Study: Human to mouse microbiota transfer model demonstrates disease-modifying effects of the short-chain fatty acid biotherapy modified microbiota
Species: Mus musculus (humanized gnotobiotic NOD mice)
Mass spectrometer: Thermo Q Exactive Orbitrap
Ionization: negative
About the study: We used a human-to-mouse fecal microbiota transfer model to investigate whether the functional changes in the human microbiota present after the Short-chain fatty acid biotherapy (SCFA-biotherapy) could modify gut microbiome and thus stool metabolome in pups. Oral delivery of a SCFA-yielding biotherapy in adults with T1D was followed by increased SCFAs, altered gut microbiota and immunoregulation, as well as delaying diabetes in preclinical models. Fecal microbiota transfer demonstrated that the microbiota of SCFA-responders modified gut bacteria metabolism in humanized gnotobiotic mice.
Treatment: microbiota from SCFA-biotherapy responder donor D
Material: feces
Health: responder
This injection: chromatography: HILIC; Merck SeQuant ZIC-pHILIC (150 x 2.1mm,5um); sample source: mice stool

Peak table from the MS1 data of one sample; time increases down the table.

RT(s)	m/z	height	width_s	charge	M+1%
218	344.2302	2.2e6	8	-	-
219	349.2381	2.2e6	9	-	-
222	226.6134	2.2e6	7	-	-
222	399.2535	2.2e6	6	-	-
223	311.2952	2.6e6	20	-	-
223	321.2069	2.1e6	5	-	-
223	249.1490	1.9e6	14	-	-
224	486.2244	1.8e6	13	-	-
225	377.2325	2.8e6	18	-	-
225	511.3029	2.7e6	14	-	-
225	497.2938	2.2e6	9	-	-
225	169.1230	2.0e6	8	-	-
225	305.1753	2.1e6	12	-	-
227	509.3258	2.4e6	14	-	-
227	267.6342	2.2e6	11	-	-
231	441.3010	2.0e6	11	-	-
231	285.2066	1.9e6	11	-	-
231	583.2860	1.4e6	6	-	-
232	478.2937	2.1e6	19	-	-
233	225.1856	2.6e6	24	-	-
233	281.2064	2.1e6	6	-	-
233	356.2550	1.8e6	7	-	-
234	532.3020	2.5e6	18	-	-
234	431.3156	2.1e6	10	-	-
234	377.2694	2.1e6	8	-	-
235	255.1603	2.2e6	9	-	-
235	376.2234	2.2e6	24	-	-
236	269.1755	2.7e6	36	-	-
236	330.1339	2.2e6	9	-	-
238	413.1827	1.9e6	12	-	-
238	225.1602	1.7e6	8	-	-
238	349.2381	1.4e6	5	-	-
239	465.2629	2.5e6	5	-	-
239	521.4565	1.8e6	9	-	-
240	355.2851	2.6e6	45	-	-
240	297.6580	1.7e6	6	-	-
241	491.3194	1.9e6	11	-	-
242	556.3249	2.7e6	45	-	-
242	359.2223	1.8e6	9	-	-
242	187.5899	1.8e6	14	-	-
243	261.1782	2.6e6	21	-	-
243	582.2801	2.2e6	11	-	-
243	371.2431	1.5e6	5	-	-
244	473.3282	1.8e6	7	-	-
244	277.1733	1.5e6	5	-	-
244	461.3620	1.4e6	7	-	-
244	269.2118	2.8e6	8	-	-
245	342.2397	2.6e6	21	-	-
245	195.0860	2.5e6	18	-	-
245	186.0807	1.8e6	5	-	-
245	489.3211	1.6e6	6	-	-
246	563.2677	1.9e6	22	-	-
246	340.1876	1.9e6	12	-	-
247	436.2819	2.1e6	23	-	-
247	463.3423	1.9e6	10	-	-
247	397.1882	1.8e6	9	-	-
247	272.2315	1.4e6	5	-	-
247	241.1829	1.4e6	13	-	-
248	214.1891	2.1e6	18	-	-
248	441.3011	1.9e6	23	-	-
249	431.3157	2.0e6	19	-	-
250	524.2999	2.5e6	19	-	-
251	582.3374	1.9e6	20	-	-
252	450.2618	2.4e6	35	-	-
252	267.6342	2.3e6	23	-	-
252	337.3111	1.6e6	7	-	-
253	447.3466	2.5e6	47	-	-
253	330.2354	2.1e6	46	-	-
253	469.3309	1.5e6	14	-	-
254	281.2989	1.8e6	5	-	-
254	185.1545	1.5e6	11	-	-
254	532.3020	2.6e6	18	-	-
254	391.2118	2.3e6	27	-	-
254	476.2772	2.2e6	24	-	-
254	461.3631	1.9e6	14	-	-
254	263.6314	1.6e6	5	-	-
256	331.2651	2.4e6	19	-	-
256	445.1993	2.4e6	38	-	-
256	478.2929	1.9e6	12	-	-
256	281.2900	1.7e6	9	-	-
256	499.3415	1.6e6	24	-	-
256	304.1173	1.3e6	4	-	-
257	325.2018	2.6e6	54	-	-
257	443.3519	2.1e6	30	-	-
257	553.3192	2.0e6	6	-	-
257	297.6578	1.7e6	11	-	-
257	169.1230	1.7e6	5	-	-
257	413.1825	1.5e6	18	-	-
258	219.1752	2.7e6	13	-	-
258	94.9804	2.1e6	30	-	-
258	199.1339	1.9e6	29	-	-
258	397.1885	1.8e6	11	-	-
258	581.3264	1.5e6	9	-	-
258	368.2172	1.3e6	12	-	-
258	283.2061	1.3e6	12	-	-
258	357.2639	1.2e6	10	-	-
258	283.1909	1.1e6	12	-	-
259	449.3265	2.7e6	41	-	-
259	340.1590	2.3e6	38	-	-
259	582.2826	1.8e6	29	-	-
259	394.2306	1.5e6	23	-	-
259	311.1864	1.4e6	16	-	-
259	322.2743	1.4e6	7	-	-
260	297.0402	2.0e6	38	-	-
260	305.1757	1.3e6	14	-	-
262	461.3273	1.3e6	10	-	-
262	401.2522	1.2e6	10	-	-
263	390.2025	1.9e6	31	-	-
263	619.4206	1.9e6	24	-	-
263	480.3076	1.4e6	7	-	-
263	225.1606	1.3e6	37	-	-
263	305.1061	1.1e6	6	-	-
263	397.2591	1.0e6	10	-	-
264	341.1172	2.2e6	12	-	-
264	275.6318	1.3e6	5	-	-
264	219.0864	1.3e6	6	-	-
264	553.3215	1.3e6	5	-	-
264	225.1858	1.0e6	12	-	-
265	371.2432	2.5e6	7	-	-
265	374.1718	1.8e6	34	-	-
265	475.3407	1.4e6	12	-	-
265	531.3671	1.2e6	10	-	-
265	179.5929	9.0e5	6	-	-
266	321.2069	1.4e6	5	-	-
266	294.2159	1.2e6	6	-	-
267	487.3062	2.5e6	43	-	-
267	395.2426	1.9e6	18	-	-
267	511.3258	1.9e6	14	-	-
267	441.1947	1.6e6	14	-	-
267	489.3218	1.4e6	15	-	-
267	311.2952	1.3e6	11	-	-
267	330.1344	1.1e6	9	-	-
268	326.2084	1.6e6	6	-	-
268	220.6372	8.6e5	5	-	-
269	551.3049	1.9e6	16	-	-
269	459.3462	1.8e6	17	-	-
269	197.1183	1.8e6	47	-	-
269	472.3171	1.5e6	13	-	-
270	279.2586	2.2e6	10	-	-
270	376.1871	1.9e6	20	-	-
270	442.2803	1.9e6	19	-	-
270	326.1722	1.5e6	29	-	-
271	473.3273	2.0e6	33	-	-
272	490.3606	1.9e6	25	-	-
272	675.8058	1.2e6	8	-	-
272	409.1943	1.2e6	8	-	-
272	485.2954	1.1e6	18	-	-
273	478.2919	1.1e6	6	-	-
273	310.2830	1.0e6	10	-	-
273	279.2830	2.7e6	13	-	-
273	389.2711	2.3e6	14	-	-
273	425.2507	2.1e6	31	-	-
273	447.3113	1.8e6	35	-	-
273	301.1443	1.7e6	12	-	-
273	411.1623	1.4e6	13	-	-
273	376.2234	1.0e6	9	-	-
273	331.2655	9.1e5	8	-	-
273	459.3098	8.1e5	8	-	-
274	941.5092	1.8e6	13	-	-
274	404.2739	1.6e6	5	-	-
274	211.0980	9.6e5	7	-	-
275	294.6495	2.2e6	27	-	-
275	277.1727	1.7e6	16	-	-
275	475.2565	1.4e6	17	-	-
275	461.3620	1.0e6	8	-	-
276	619.2967	2.5e6	21	-	-
276	274.0802	1.9e6	18	-	-
276	311.1865	1.2e6	12	-	-
277	377.2905	1.6e6	12	-	-
277	663.2657	1.6e6	13	-	-
277	311.1619	1.5e6	27	-	-
277	354.2729	1.2e6	5	-	-
277	377.2329	1.2e6	10	-	-
278	399.1923	2.4e6	7	-	-
278	115.0763	2.0e6	11	-	-
278	303.0907	1.7e6	8	-	-
278	163.0400	1.6e6	9	-	-
278	186.5823	1.6e6	16	-	-
279	289.1120	2.3e6	17	-	-
279	340.1876	1.7e6	26	-	-
279	271.1664	1.3e6	10	-	-
279	395.2440	1.0e6	7	-	-
280	293.1513	1.8e6	5	-	-
280	112.9854	1.0e6	7	-	-
280	332.1642	1.0e6	6	-	-
281	349.1415	2.4e6	6	-	-
281	295.1300	2.2e6	9	-	-
281	203.1288	2.1e6	14	-	-
281	381.1911	2.0e6	9	-	-
281	154.0622	1.5e6	13	-	-
281	654.8020	1.4e6	10	-	-
281	413.2531	1.1e6	6	-	-
282	430.2251	2.7e6	5	-	-
282	309.1464	2.6e6	8	-	-
282	233.1017	2.5e6	11	-	-
282	285.2071	2.5e6	11	-	-
282	357.1912	2.5e6	8	-	-
282	142.0998	2.5e6	10	-	-
282	265.1443	2.4e6	5	-	-
282	300.1403	2.4e6	10	-	-
282	244.1747	2.3e6	6	-	-
282	253.1447	2.2e6	10	-	-
282	468.2167	2.1e6	5	-	-
282	423.2037	2.1e6	6	-	-
282	201.1130	2.1e6	10	-	-
282	815.5664	2.1e6	6	-	-
282	266.1270	2.1e6	6	-	-
282	315.1812	2.0e6	5	-	-
282	299.1864	2.0e6	10	-	-
282	365.1957	2.0e6	14	-	-
282	329.1970	1.9e6	11	-	-
282	203.1001	1.9e6	6	-	-
282	302.1456	1.8e6	13	-	-
282	213.1131	1.8e6	5	-	-
282	450.2961	1.7e6	9	-	-
282	192.1079	1.7e6	5	-	-
282	178.1103	1.6e6	4	-	-
282	393.2641	1.6e6	8	-	-
282	237.1129	1.5e6	13	-	-
282	415.1863	1.4e6	16	-	-
282	207.0861	1.4e6	6	-	-
282	287.1865	1.4e6	8	-	-
282	635.5247	1.4e6	9	-	-
282	229.1449	1.3e6	16	-	-
282	469.2237	1.3e6	6	-	-
282	205.1156	1.3e6	8	-	-
282	357.1678	1.2e6	5	-	-
282	141.0920	1.2e6	7	-	-
282	486.2223	1.2e6	13	-	-
282	461.2910	9.9e5	5	-	-
282	297.1466	8.3e5	9	-	-
282	384.5959	2.8e6	5	-	-
282	314.2088	2.7e6	6	-	-
282	458.2753	2.6e6	5	-	-
282	327.1805	2.6e6	11	-	-
282	304.1169	2.5e6	16	-	-
282	401.2174	2.4e6	6	-	-
282	200.5938	2.3e6	5	-	-
282	209.1182	2.2e6	5	-	-
282	317.1968	2.2e6	9	-	-
282	185.1183	2.2e6	8	-	-
282	355.2124	2.1e6	8	-	-
282	324.1578	2.1e6	6	-	-
282	340.2120	2.1e6	14	-	-
282	241.1448	2.1e6	14	-	-
282	323.6591	2.1e6	5	-	-
282	128.0352	2.1e6	14	-	-
282	565.3241	2.0e6	5	-	-
282	353.1968	2.0e6	12	-	-
282	466.2917	2.0e6	5	-	-
282	303.2175	1.9e6	8	-	-
282	211.0976	1.9e6	5	-	-
282	303.1533	1.8e6	5	-	-
282	423.1769	1.7e6	9	-	-
282	319.1317	1.7e6	19	-	-
282	170.0948	1.7e6	6	-	-
282	417.2480	1.7e6	5	-	-
282	371.2272	1.6e6	8	-	-
282	120.0123	1.6e6	5	-	-
282	275.1869	1.6e6	9	-	-
282	169.0869	1.6e6	12	-	-
282	256.1398	1.5e6	19	-	-
282	215.6172	1.5e6	5	-	-
282	157.0869	1.5e6	8	-	-
282	267.1602	1.5e6	5	-	-
282	633.5097	1.5e6	8	-	-
282	205.0985	1.4e6	5	-	-
282	242.1414	1.4e6	6	-	-
282	263.6322	1.4e6	11	-	-
282	203.5704	1.4e6	6	-	-
282	369.1915	1.4e6	5	-	-
282	379.1895	1.4e6	4	-	-
282	367.1506	1.4e6	8	-	-
282	213.6020	1.3e6	5	-	-
282	177.1024	1.3e6	4	-	-
282	371.2070	1.3e6	5	-	-
282	552.2677	1.3e6	13	-	-
282	237.1244	1.2e6	14	-	-
282	429.2481	1.1e6	5	-	-
282	261.1708	9.9e5	7	-	-
282	334.1771	9.6e5	8	-	-
282	404.2101	9.0e5	10	-	-
283	235.1520	2.6e6	5	-	-
283	389.2513	2.6e6	34	-	-
283	471.2414	2.2e6	14	-	-
283	271.1548	2.2e6	8	-	-
283	227.0834	2.2e6	5	-	-
283	193.0706	2.1e6	4	-	-
283	339.1797	1.9e6	8	-	-
283	264.6230	1.7e6	4	-	-
283	654.2992	1.6e6	13	-	-
283	227.1546	1.6e6	8	-	-
283	244.1149	1.6e6	6	-	-
283	457.1899	1.4e6	6	-	-
283	367.1775	1.4e6	7	-	-
283	197.0916	1.2e6	5	-	-
283	405.1621	1.1e6	8	-	-
283	219.0864	1.1e6	7	-	-
283	247.5984	9.9e5	8	-	-
284	407.1755	2.2e6	14	-	-
284	271.1295	1.9e6	5	-	-
284	379.2116	1.7e6	6	-	-
284	355.1761	1.6e6	11	-	-
284	387.1497	1.5e6	10	-	-
284	202.0756	1.2e6	7	-	-
284	301.1654	8.0e5	5	-	-
285	232.1139	2.6e6	8	-	-
285	488.2385	1.4e6	11	-	-
285	194.5801	1.3e6	7	-	-
285	481.2983	9.7e5	9	-	-
287	271.2279	1.1e6	7	-	-
287	650.3475	9.9e5	5	-	-
287	580.3258	8.3e5	8	-	-
288	293.1759	1.0e6	12	-	-
288	941.5082	8.8e5	8	-	-
288	463.3413	6.7e5	7	-	-
288	307.2642	6.4e5	5	-	-
288	318.1506	5.9e5	7	-	-
288	355.2857	5.2e5	6	-	-
289	457.3331	1.3e6	13	-	-
289	314.1085	1.1e6	16	-	-
289	517.3507	3.9e5	5	-	-
290	403.2491	1.2e6	12	-	-
290	459.3463	6.3e5	6	-	-
290	179.0348	5.4e5	8	-	-
290	114.9361	4.3e5	4	-	-
291	443.3526	8.6e5	7	-	-
291	305.1071	7.3e5	9	-	-
291	361.1400	6.0e5	5	-	-
291	171.1388	5.7e5	5	-	-
292	465.3026	1.2e6	10	-	-
292	619.4212	1.1e6	11	-	-
292	166.0541	8.2e5	10	-	-
292	112.9854	7.5e5	9	-	-
292	305.1753	6.0e5	6	-	-
292	236.0563	5.9e5	5	-	-
292	440.2678	5.8e5	7	-	-
292	100.9854	9.6e5	10	-	-
292	123.9019	6.4e5	8	-	-
292	447.3471	5.8e5	9	-	-
292	281.0452	4.5e5	5	-	-
293	463.3065	8.9e5	9	-	-
293	291.0541	8.0e5	8	-	-
293	363.2170	6.7e5	9	-	-
294	621.2656	9.7e5	13	-	-
294	501.3579	6.9e5	9	-	-
294	269.0453	5.5e5	5	-	-
296	490.3613	1.5e6	16	-	-
296	348.1917	1.2e6	7	-	-
296	515.1226	1.2e6	6	-	-
296	295.1140	9.7e5	10	-	-
296	278.1033	9.6e5	21	-	-
297	387.2385	2.7e6	5	-	-
297	303.2176	2.7e6	5	-	-
297	193.0703	2.3e6	5	-	-
297	336.1567	2.3e6	5	-	-
297	289.1113	2.3e6	19	-	-
297	381.1917	2.3e6	5	-	-
297	465.3219	2.2e6	7	-	-
297	365.2331	2.0e6	10	-	-
297	325.1408	2.0e6	6	-	-
297	319.2123	2.0e6	6	-	-
297	353.1970	1.9e6	5	-	-
297	237.1130	1.7e6	8	-	-
297	333.1477	1.5e6	10	-	-
297	269.1146	1.5e6	5	-	-
297	261.1707	1.5e6	6	-	-
297	303.1813	1.4e6	7	-	-
297	417.2488	1.4e6	5	-	-
297	301.1434	1.3e6	17	-	-
297	255.1603	1.3e6	4	-	-
297	207.0862	1.2e6	5	-	-
297	363.1514	1.2e6	6	-	-
297	285.1468	1.1e6	7	-	-
297	348.1589	1.1e6	10	-	-
297	101.8197	1.1e6	9	-	-
297	402.1959	1.1e6	4	-	-
297	213.1132	1.1e6	10	-	-
297	505.3484	1.1e6	16	-	-
297	522.2450	1.0e6	16	-	-
297	379.1876	9.7e5	8	-	-
297	202.1287	9.6e5	5	-	-
297	397.1845	9.3e5	5	-	-
297	316.1671	8.7e5	10	-	-
297	351.1809	8.0e5	15	-	-
298	281.1395	2.7e6	5	-	-
298	162.0228	2.6e6	5	-	-
298	269.1756	2.5e6	6	-	-
298	203.0835	2.4e6	6	-	-
298	408.1496	2.4e6	5	-	-
298	334.1771	2.2e6	5	-	-
298	235.1520	2.2e6	6	-	-
298	299.1862	2.2e6	5	-	-
298	211.0977	2.1e6	5	-	-
298	329.1968	2.1e6	6	-	-
298	202.0757	2.0e6	5	-	-
298	224.6087	2.0e6	5	-	-
298	170.0948	1.9e6	6	-	-
298	241.1444	1.9e6	7	-	-
298	275.1867	1.9e6	5	-	-
